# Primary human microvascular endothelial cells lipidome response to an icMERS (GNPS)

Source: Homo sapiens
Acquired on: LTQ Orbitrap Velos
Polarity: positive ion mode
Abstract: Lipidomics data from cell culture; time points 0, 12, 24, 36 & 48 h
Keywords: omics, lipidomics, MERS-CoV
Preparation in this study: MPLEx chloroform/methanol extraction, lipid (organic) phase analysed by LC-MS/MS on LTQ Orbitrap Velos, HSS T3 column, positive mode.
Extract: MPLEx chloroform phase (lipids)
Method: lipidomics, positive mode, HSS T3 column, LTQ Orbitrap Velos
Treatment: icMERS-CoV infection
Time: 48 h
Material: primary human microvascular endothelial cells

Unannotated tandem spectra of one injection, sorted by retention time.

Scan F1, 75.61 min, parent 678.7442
strong (> 25 %) | 272.3157, 300.3380
weak (≤ 25 %) | 340.4026, 356.4235, 660.7354, 661.7087

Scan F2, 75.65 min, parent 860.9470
strong (> 25 %) | 844.0126
weak (≤ 25 %) | 815.0093, 842.9796

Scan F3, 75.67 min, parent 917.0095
strong (> 25 %) | 899.2453, 900.0453
weak (≤ 25 %) | 882.0278, 898.4969

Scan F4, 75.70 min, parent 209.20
strong (> 25 %) | 209.2000
weak (≤ 25 %) | 100.1114, 139.1224, 149.0226, 152.1429, 153.1378, 166.1584, 182.1894

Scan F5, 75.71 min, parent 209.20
strong (> 25 %) | 149.0288, 167.0655, 191.0274
weak (≤ 25 %) | 182.1797

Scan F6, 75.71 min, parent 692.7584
strong (> 25 %) | 692.7610
weak (≤ 25 %) | 272.2939, 282.3143, 283.3177, 286.3090, 352.3922, 353.3953, 356.3872, 380.4231, 381.4263, 436.4849, 520.5784, 562.6255, 604.6719, 674.7505, 675.7551

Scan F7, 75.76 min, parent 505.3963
strong (> 25 %) | 109.0997, 158.0056, 163.1118, 182.2203, 184.0760, 199.0173, 382.2139, 413.9200, 437.4580

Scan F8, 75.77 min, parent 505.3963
strong (> 25 %) | 487.5354, 488.2161
weak (≤ 25 %) | 123.1304, 151.0867, 239.0787, 267.2760, 282.9437, 337.3632, 353.3746, 379.4203, 393.2652, 416.9594, 421.4719, 445.4960, 448.5293, 470.1179, 486.7105, 496.9899

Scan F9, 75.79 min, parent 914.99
strong (> 25 %) | 897.0472, 898.0286
weak (≤ 25 %) | 578.7340, 630.8063, 816.9119, 857.0221, 879.1312, 880.0439, 880.9677, 885.0893

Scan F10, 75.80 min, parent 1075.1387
strong (> 25 %) | 95.0844, 97.0995, 109.1007, 115.0743, 123.1170, 149.1314, 152.1631, 239.2742, 340.9095, 401.2437, 458.9275, 518.8243, 612.9828, 813.2357, 829.8760, 834.7640, 872.6337, 1057.0668

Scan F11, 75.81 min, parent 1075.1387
strong (> 25 %) | 1010.3395, 1027.9884, 1040.3621, 1057.2527, 1058.3530
weak (≤ 25 %) | 943.4514, 987.2834, 991.2794, 992.1910, 998.0026, 1004.3818, 1009.6066, 1011.6954, 1012.3658, 1017.2061, 1022.3674, 1024.4006, 1039.2203

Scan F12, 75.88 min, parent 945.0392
strong (> 25 %) | 927.3127, 928.1060
weak (≤ 25 %) | 910.0671, 926.3660

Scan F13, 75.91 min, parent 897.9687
strong (> 25 %) | 880.0519
weak (≤ 25 %) | 561.7905, 589.7481, 603.8113, 617.6625, 629.8260, 645.8264, 687.8574, 701.9410, 715.9304, 757.9684, 771.9992, 799.9761, 814.0977, 828.1077, 842.0184, 871.2063, 881.0677

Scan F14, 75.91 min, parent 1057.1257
strong (> 25 %) | 98.9723, 109.1375, 123.1163, 137.1342, 139.1082, 215.7868, 234.9687, 487.8968, 507.2543, 528.8994, 598.3605, 876.1429, 891.1957, 953.1102, 1035.5817, 1039.1097

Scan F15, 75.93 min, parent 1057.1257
strong (> 25 %) | 1022.1449, 1039.1306, 1040.2009
weak (≤ 25 %) | 727.9340, 745.0396, 760.9165, 788.7668, 802.6129, 803.7468, 845.0908, 996.9949, 999.2512, 1002.0652, 1004.0966, 1011.1299, 1021.2017

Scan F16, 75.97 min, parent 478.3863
strong (> 25 %) | 460.3471, 461.3516
weak (≤ 25 %) | 165.1738, 168.1514, 282.2294, 376.3191, 380.2166, 418.4029, 422.3526, 433.4662, 442.4049, 443.3260, 450.7493, 462.5403

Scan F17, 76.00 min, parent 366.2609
strong (> 25 %) | 309.0948, 340.1014, 348.2884
weak (≤ 25 %) | 106.0991, 110.0667, 123.0854, 177.2051, 226.1451, 243.1898, 250.7416, 306.2639, 308.1062, 311.0889, 321.3239

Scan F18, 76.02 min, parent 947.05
strong (> 25 %) | 929.1598, 930.0329
weak (≤ 25 %) | 927.8716

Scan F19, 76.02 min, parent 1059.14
strong (> 25 %) | 189.0895, 217.1212, 218.1238, 1041.1445
weak (≤ 25 %) | 143.8699, 212.2374, 292.9902, 401.2360, 508.8640, 656.3917, 660.9475, 664.5869, 793.0425, 939.0395, 1022.5563

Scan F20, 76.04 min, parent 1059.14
strong (> 25 %) | 1006.1624, 1024.1425, 1041.1653, 1042.1356, 1059.1549
weak (≤ 25 %) | 984.1572, 1003.9065, 1027.2078

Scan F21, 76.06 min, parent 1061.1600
strong (> 25 %) | 1005.9052
weak (≤ 25 %) | 179.8127, 338.3729, 375.3128, 507.8228, 648.4734, 775.8121, 778.4260, 1042.6406

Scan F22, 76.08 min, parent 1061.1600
strong (> 25 %) | 1043.2897
weak (≤ 25 %) | 1006.0604, 1025.2014, 1026.2916, 1042.6271, 1044.2327

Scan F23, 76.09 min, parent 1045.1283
strong (> 25 %) | 121.1485, 131.9500, 180.0962, 236.2579, 336.1352, 431.3835, 450.2627, 517.5928, 570.7698, 813.5226, 905.9761, 925.5029, 925.8675, 990.1895, 1027.0648

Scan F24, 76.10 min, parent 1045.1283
strong (> 25 %) | 1010.1844, 1028.2061
weak (≤ 25 %) | 933.1385, 971.2867, 992.2896, 1027.1942

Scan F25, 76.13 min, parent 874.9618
strong (> 25 %) | 857.0526, 857.9833
weak (≤ 25 %) | 356.4173, 562.6365, 575.5578, 577.6725, 590.7046, 601.6499

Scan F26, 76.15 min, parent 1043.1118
strong (> 25 %) | 109.1007, 123.1151, 127.0292, 153.0079, 171.1401, 175.0124, 202.0361, 243.1734, 335.8950, 382.9336, 386.3348, 538.5877, 597.4106, 785.6033, 864.6823, 965.0420, 969.0756, 1025.1089

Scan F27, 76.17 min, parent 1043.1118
strong (> 25 %) | 1008.1786, 1026.1510
weak (≤ 25 %) | 969.2377, 990.1632, 1007.5201, 1025.1909

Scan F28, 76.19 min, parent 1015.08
strong (> 25 %) | 998.1083
weak (≤ 25 %) | 980.1835, 997.2146

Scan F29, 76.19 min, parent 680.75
strong (> 25 %) | 356.3872, 357.3901, 358.3931
weak (≤ 25 %) | 338.3763, 339.3800, 340.3831

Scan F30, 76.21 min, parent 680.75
strong (> 25 %) | 358.4015

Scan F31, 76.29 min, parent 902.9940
strong (> 25 %) | 885.1539, 886.0793
weak (≤ 25 %) | 590.7227, 591.7665, 603.6640

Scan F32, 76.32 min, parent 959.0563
strong (> 25 %) | 941.1738, 942.0900
weak (≤ 25 %) | 923.4609, 924.1251

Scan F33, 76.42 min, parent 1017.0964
strong (> 25 %) | 1001.1992
weak (≤ 25 %) | 1000.2496

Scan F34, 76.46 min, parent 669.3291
strong (> 25 %) | 295.3242, 552.6812, 651.6846, 652.3416
weak (≤ 25 %) | 277.3183, 340.0172, 538.8076, 650.8250

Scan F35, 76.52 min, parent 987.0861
strong (> 25 %) | 987.0873
weak (≤ 25 %) | 109.8512, 124.9709, 262.0105, 334.7520, 354.3915, 358.2203, 460.2631, 557.5778, 566.1231, 752.9468, 815.1384, 901.7392

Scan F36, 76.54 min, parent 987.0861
strong (> 25 %) | 969.2000, 970.1768
weak (≤ 25 %) | 687.6638, 952.0969, 968.4535

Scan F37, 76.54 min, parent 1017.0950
strong (> 25 %) | 96.0692, 99.8644, 163.9812, 201.1267, 262.8446, 278.3099, 331.1710, 488.4515, 495.2293, 498.8289, 549.1652, 603.8410, 644.9879, 650.2682, 703.8079, 916.5121

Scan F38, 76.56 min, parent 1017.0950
strong (> 25 %) | 1000.1819
weak (≤ 25 %) | 999.0946

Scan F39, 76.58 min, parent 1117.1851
strong (> 25 %) | 1052.2792, 1064.2783, 1082.3281, 1099.2639
weak (≤ 25 %) | 777.9739, 863.8624, 932.0884, 992.1163, 1009.9659, 1026.2705, 1032.6609, 1034.3351, 1046.3208, 1048.4918, 1050.0847, 1081.5515, 1083.4462, 1100.3463

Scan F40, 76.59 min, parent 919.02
strong (> 25 %) | 161.1404, 234.2418, 319.6769, 326.4070, 338.3729, 356.3874, 475.7205, 585.0928, 590.6628, 617.7646, 691.9704, 698.9319, 859.0402, 872.9479, 873.2465, 899.9833, 905.4762

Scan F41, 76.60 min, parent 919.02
strong (> 25 %) | 901.0699, 902.0040, 919.0073
weak (≤ 25 %) | 356.3812, 480.5610, 563.2026, 590.8209, 596.6840, 618.7624, 619.6323, 647.8530, 680.8222, 829.0123, 872.9858, 899.9956

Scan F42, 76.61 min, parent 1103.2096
strong (> 25 %) | 106.8651, 135.9111, 187.1712, 255.7946, 386.2034, 515.8507, 516.6197, 568.9641, 727.1788, 986.8262, 1047.9705

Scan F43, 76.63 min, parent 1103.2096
strong (> 25 %) | 1085.2750
weak (≤ 25 %) | 1067.3767, 1068.3274, 1086.3781

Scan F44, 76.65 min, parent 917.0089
strong (> 25 %) | 899.1525, 900.0267
weak (≤ 25 %) | 881.9377

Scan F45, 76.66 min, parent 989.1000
strong (> 25 %) | 103.0641, 121.9325, 124.1119, 155.1656, 158.1404, 171.1109, 246.1830, 247.9855, 286.7438, 372.3367, 424.9095, 508.2563, 508.8391, 534.0998, 542.2383, 557.7068, 682.1768, 743.8997

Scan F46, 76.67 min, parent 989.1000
strong (> 25 %) | 971.2663, 972.2632
weak (≤ 25 %) | 239.2546, 624.8199, 661.7045, 715.7867, 765.0749, 891.2366, 912.1840, 926.2793, 929.1673, 933.1929, 957.3400

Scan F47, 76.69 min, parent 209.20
strong (> 25 %) | 149.0350, 167.0121, 191.1111

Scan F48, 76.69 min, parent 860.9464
strong (> 25 %) | 300.3249, 860.9476
weak (≤ 25 %) | 282.3145, 296.3300, 301.3280, 328.3560, 338.3771, 352.3924, 356.3874, 357.3902, 842.9382, 843.9415

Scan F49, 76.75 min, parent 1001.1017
strong (> 25 %) | 966.2973, 983.3240, 984.2625
weak (≤ 25 %) | 578.7518, 632.7757, 660.0626, 759.2278, 768.2282, 805.1898, 897.2459, 902.1581, 903.1382, 931.2956, 941.0086, 965.2150, 969.2158, 971.3499, 992.5522

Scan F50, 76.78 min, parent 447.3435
strong (> 25 %) | 141.1085, 289.0962, 307.1920
weak (≤ 25 %) | 99.1350, 148.9859

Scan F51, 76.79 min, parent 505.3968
strong (> 25 %) | 487.3949
weak (≤ 25 %) | 109.0193, 317.1729, 351.4196, 361.4234, 365.3715, 393.2797, 411.1899, 417.2349, 445.5352, 446.5079, 447.2591, 448.2717, 451.1257, 488.3931, 489.2348, 490.0105, 497.1844

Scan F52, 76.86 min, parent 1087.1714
strong (> 25 %) | 1052.2339, 1070.2634
weak (≤ 25 %) | 1034.2655, 1069.3794

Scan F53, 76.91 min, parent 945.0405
strong (> 25 %) | 928.1324
weak (≤ 25 %) | 927.1645

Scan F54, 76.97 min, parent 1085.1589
strong (> 25 %) | 109.1017, 119.1201, 135.1119, 147.9691, 154.8904, 171.0194, 173.8505, 175.1228, 200.2573, 305.7205, 317.2711, 420.8470, 505.2857, 543.1674, 689.4526, 708.0671, 1011.1326, 1067.1682

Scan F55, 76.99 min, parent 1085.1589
strong (> 25 %) | 1050.2397, 1068.2935
weak (≤ 25 %) | 1011.2394, 1032.3217, 1049.3590, 1067.3701

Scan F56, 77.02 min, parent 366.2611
strong (> 25 %) | 309.1318, 340.1520, 348.3700
weak (≤ 25 %) | 107.1375, 200.1906, 276.2236, 279.2615, 306.2321, 307.1670, 310.3154, 311.2895, 320.3575, 322.3506, 332.3673, 349.3288, 349.9373

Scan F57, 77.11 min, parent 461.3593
strong (> 25 %) | 85.0981, 99.0852, 141.1110, 155.1433, 289.1296, 303.1138, 307.1970, 321.1651
weak (≤ 25 %) | 113.0768, 148.9515, 288.2563, 443.3353, 444.2482

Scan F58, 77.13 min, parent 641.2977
strong (> 25 %) | 267.2401, 339.9923, 624.1693
weak (≤ 25 %) | 524.6597, 622.9235

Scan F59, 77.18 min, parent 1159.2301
strong (> 25 %) | 1094.4443, 1103.2502, 1141.3187
weak (≤ 25 %) | 314.3926, 551.0668, 737.8143, 810.1626, 926.1591, 962.2697, 1004.9851, 1070.9371, 1076.2279, 1088.3969, 1090.5623, 1106.4296, 1123.3239, 1124.4170, 1142.3832

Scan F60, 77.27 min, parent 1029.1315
strong (> 25 %) | 1011.2700, 1012.1316
weak (≤ 25 %) | 321.7303, 370.4210, 971.0576, 994.2580, 997.2632, 998.9440, 1010.4495

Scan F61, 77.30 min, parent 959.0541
strong (> 25 %) | 959.0573
weak (≤ 25 %) | 646.7194, 647.7225, 650.7160, 941.0449, 942.0457

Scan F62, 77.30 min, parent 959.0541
strong (> 25 %) | 941.1658, 942.1262
weak (≤ 25 %) | 646.8471, 647.8118

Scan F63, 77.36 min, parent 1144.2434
strong (> 25 %) | 1090.1448, 1127.3519
weak (≤ 25 %) | 595.7087, 790.8013, 840.0382, 892.6125, 1019.2830, 1033.4225, 1064.4821, 1085.1355, 1087.2355, 1089.2081, 1094.2130, 1096.2526, 1101.3057, 1109.3669, 1110.2972, 1117.3127

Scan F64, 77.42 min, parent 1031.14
strong (> 25 %) | 1013.0661, 1014.2175
weak (≤ 25 %) | 996.2508

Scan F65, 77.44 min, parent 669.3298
strong (> 25 %) | 295.3073, 340.0677, 552.6859, 651.6050, 652.2712
weak (≤ 25 %) | 277.2184, 311.3053, 650.5464

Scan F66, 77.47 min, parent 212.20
strong (> 25 %) | 57.9582, 71.9849, 152.1650, 166.1818, 171.0842, 194.2257
weak (≤ 25 %) | 59.0216, 113.1185, 127.0796, 136.1250, 137.1775, 142.1486, 150.1377, 151.0982, 169.1894, 184.1255

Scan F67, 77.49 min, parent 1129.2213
strong (> 25 %) | 1094.2556, 1112.2062, 1129.2089
weak (≤ 25 %) | 1076.3234, 1111.2911

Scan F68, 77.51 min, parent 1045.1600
strong (> 25 %) | 1027.3052, 1028.3224
weak (≤ 25 %) | 227.2034, 369.4258, 470.4288, 517.2881, 650.7698, 671.6906, 756.7841, 793.1932, 832.2817, 896.9091, 947.8654, 961.0739, 966.8866, 975.0259, 1006.2591, 1010.2076

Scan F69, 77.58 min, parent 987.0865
strong (> 25 %) | 969.1365, 970.0891

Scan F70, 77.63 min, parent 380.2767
strong (> 25 %) | 362.2992, 363.2380
weak (≤ 25 %) | 137.0486, 138.0163, 201.1630, 265.1829, 268.1679, 274.3438, 292.1947, 303.3410, 310.2246, 317.2574, 319.2221, 321.3427, 324.3625, 346.3479, 352.3088, 358.9953

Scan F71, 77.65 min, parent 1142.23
strong (> 25 %) | 1107.3737, 1125.3820
weak (≤ 25 %) | 1067.3812, 1089.3071, 1106.2524, 1123.4662, 1124.3607

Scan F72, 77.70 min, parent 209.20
strong (> 25 %) | 149.0176, 167.1037, 191.0248
weak (≤ 25 %) | 139.0788, 189.7924

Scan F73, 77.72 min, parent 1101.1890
strong (> 25 %) | 201.1263, 1101.1733
weak (≤ 25 %) | 91.8895, 165.1331, 170.1348, 177.9436, 234.9324, 412.7058, 457.3472, 477.7597, 669.8202, 683.3413, 706.3828, 821.8146, 881.8555

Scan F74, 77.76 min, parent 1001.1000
strong (> 25 %) | 983.2036, 984.1445
weak (≤ 25 %) | 450.4678, 530.5267, 552.6576, 617.6740, 622.7587, 701.6413, 743.8051, 775.2072, 823.9495, 887.9567, 943.2701, 966.1316, 972.0301, 985.0814
